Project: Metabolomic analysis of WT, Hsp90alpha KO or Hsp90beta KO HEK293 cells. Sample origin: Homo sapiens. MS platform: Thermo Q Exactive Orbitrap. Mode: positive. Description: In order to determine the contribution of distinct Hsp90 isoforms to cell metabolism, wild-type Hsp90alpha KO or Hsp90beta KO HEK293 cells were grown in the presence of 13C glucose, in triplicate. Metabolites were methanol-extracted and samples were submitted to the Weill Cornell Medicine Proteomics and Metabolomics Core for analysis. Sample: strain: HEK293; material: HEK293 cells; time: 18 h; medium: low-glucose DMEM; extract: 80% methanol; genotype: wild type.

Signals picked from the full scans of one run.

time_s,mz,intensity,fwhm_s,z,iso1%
397,436.229,6.0e4,12,-,-
397,167.031,5.5e4,11,-,-
397,501.209,5.3e4,6,-,-
397,204.090,4.4e4,15,-,-
397,204.098,4.4e4,10,-,-
397,148.042,3.8e4,12,-,-
399,132.095,3.2e5,11,-,-
399,335.127,2.2e5,16,1,11
399,85.028,1.9e5,13,-,-
399,132.092,1.6e5,13,-,-
399,398.136,9.7e4,16,-,-
399,363.126,8.5e4,12,-,-
399,488.204,8.2e4,13,-,-
399,379.171,5.9e4,12,-,-
399,80.263,5.0e4,6,-,-
399,132.120,4.7e4,7,-,-
399,528.193,4.6e4,12,-,-
399,166.055,4.1e4,64,-,-
399,127.072,3.4e4,12,-,-
399,473.229,2.6e4,12,-,-
400,450.244,2.0e5,12,1,29
400,466.222,1.7e5,13,1,41
400,407.238,8.6e4,8,-,-
400,360.176,6.2e4,11,-,-
400,89.063,2.8e4,6,-,-
400,219.080,2.7e4,8,-,-
400,154.084,2.6e4,8,-,-
401,134.108,2.9e5,15,-,-
401,205.121,2.3e5,15,-,-
401,132.090,1.4e5,8,-,-
401,210.196,8.2e4,72,-,-
401,510.186,7.7e4,13,-,-
401,177.069,5.9e4,11,-,-
401,442.087,4.8e4,10,-,-
401,207.126,2.8e4,13,-,-
401,309.052,2.7e4,13,-,-
402,432.237,2.6e5,10,1,25
402,416.260,2.6e5,12,1,31
402,132.110,2.5e5,16,-,-
402,204.111,2.5e5,17,-,-
